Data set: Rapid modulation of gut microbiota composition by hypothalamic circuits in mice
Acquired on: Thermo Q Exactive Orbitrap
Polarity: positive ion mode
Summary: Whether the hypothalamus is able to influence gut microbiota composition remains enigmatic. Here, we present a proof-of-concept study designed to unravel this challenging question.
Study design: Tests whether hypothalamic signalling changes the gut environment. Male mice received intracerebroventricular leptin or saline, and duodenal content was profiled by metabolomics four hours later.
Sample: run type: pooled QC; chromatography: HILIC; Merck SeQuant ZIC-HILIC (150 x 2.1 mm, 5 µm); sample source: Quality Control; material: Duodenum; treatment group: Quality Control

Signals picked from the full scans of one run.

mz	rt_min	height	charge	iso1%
175.087	17.81	2.8e4	-	-
294.227	17.81	2.6e4	-	-
114.063	17.87	2.5e5	-	-
331.197	17.87	7.1e4	-	-
138.103	17.87	4.0e4	-	-
138.043	17.87	3.6e4	-	-
222.112	17.87	3.0e4	-	-
246.156	17.92	6.4e5	-	-
189.102	17.92	3.2e4	-	-
144.982	17.97	1.1e6	-	-
167.118	17.97	8.6e4	-	-
513.309	17.97	7.6e4	-	-
226.936	17.97	3.4e4	-	-
658.539	17.97	3.1e4	-	-
326.305	17.97	3.0e4	-	-
155.974	17.97	2.6e4	-	-
302.243	18.03	1.5e5	-	-
319.197	18.03	9.3e4	-	-
115.123	18.03	3.7e4	-	-
216.196	18.03	3.4e4	-	-
276.166	18.13	7.2e5	-	-
232.140	18.13	2.4e5	-	-
349.208	18.13	2.3e5	-	-
275.171	18.13	5.9e4	-	-
207.088	18.13	3.3e4	-	-
441.340	18.13	2.8e4	-	-
170.165	18.19	1.0e6	1	10
199.143	18.19	1.0e5	-	-
305.182	18.19	9.8e4	-	-
217.104	18.19	4.2e4	-	-
211.108	18.19	3.1e4	-	-
169.134	18.19	2.9e4	-	-
81.048	18.24	8.2e4	-	-
347.203	18.24	3.9e4	-	-
104.071	18.29	1.5e6	-	-
74.060	18.29	1.1e6	1	4
218.150	18.29	8.7e5	-	-
141.113	18.29	5.8e5	-	-
111.044	18.29	2.1e5	-	-
240.132	18.29	1.3e5	-	-
117.102	18.29	7.8e4	-	-
154.072	18.29	7.5e4	-	-
126.091	18.29	6.7e4	-	-
179.118	18.29	5.0e4	-	-
186.087	18.29	4.0e4	-	-
183.113	18.29	3.4e4	-	-
351.243	18.29	3.1e4	-	-
72.044	18.29	3.0e4	-	-
289.162	18.35	1.3e5	-	-
110.060	18.35	1.0e5	-	-
292.227	18.35	4.3e4	-	-
526.863	18.35	3.3e4	-	-
231.170	18.40	5.5e4	-	-
248.160	18.45	8.3e5	1	10
270.142	18.45	1.5e5	-	-
291.185	18.45	6.7e4	-	-
572.242	18.45	4.4e4	-	-
95.063	18.45	2.8e4	-	-
161.128	18.51	6.2e5	1	8
204.134	18.51	2.8e5	-	-
139.098	18.51	1.1e5	-	-
138.043	18.51	3.5e4	-	-
122.071	18.51	3.4e4	-	-
202.144	18.56	2.9e4	-	-
74.060	18.61	1.0e6	-	-
262.151	18.61	6.4e5	-	-
118.066	18.61	4.0e5	-	-
246.156	18.61	2.2e5	-	-
211.108	18.61	3.9e4	-	-
202.180	18.61	3.9e4	-	-
348.289	18.61	3.7e4	-	-
112.039	18.61	3.6e4	-	-
95.024	18.61	3.2e4	-	-
114.062	18.67	2.2e5	-	-
83.041	18.67	1.2e5	-	-
174.112	18.67	3.2e4	-	-
438.321	18.67	2.8e4	-	-
217.105	18.67	2.8e4	-	-
83.058	18.72	3.0e5	-	-
61.040	18.72	3.0e5	-	-
114.063	18.72	2.4e5	-	-
261.155	18.72	1.4e5	-	-
150.091	18.72	3.3e4	-	-
235.119	18.72	3.0e4	-	-
206.152	18.78	2.4e5	2	23
218.150	18.78	2.0e5	-	-
275.171	18.78	1.1e5	-	-
355.283	18.78	3.2e4	-	-
226.155	18.78	3.1e4	-	-
169.133	18.78	2.9e4	-	-
152.118	18.78	2.7e4	-	-
144.982	18.83	1.1e6	-	-
61.029	18.83	3.1e5	-	-
635.544	18.83	7.3e4	-	-
175.144	18.83	5.2e4	-	-
526.361	18.83	4.8e4	-	-
295.226	18.83	3.9e4	-	-
158.154	18.83	3.5e4	-	-
90.058	18.83	3.0e4	-	-
374.326	18.83	2.8e4	-	-
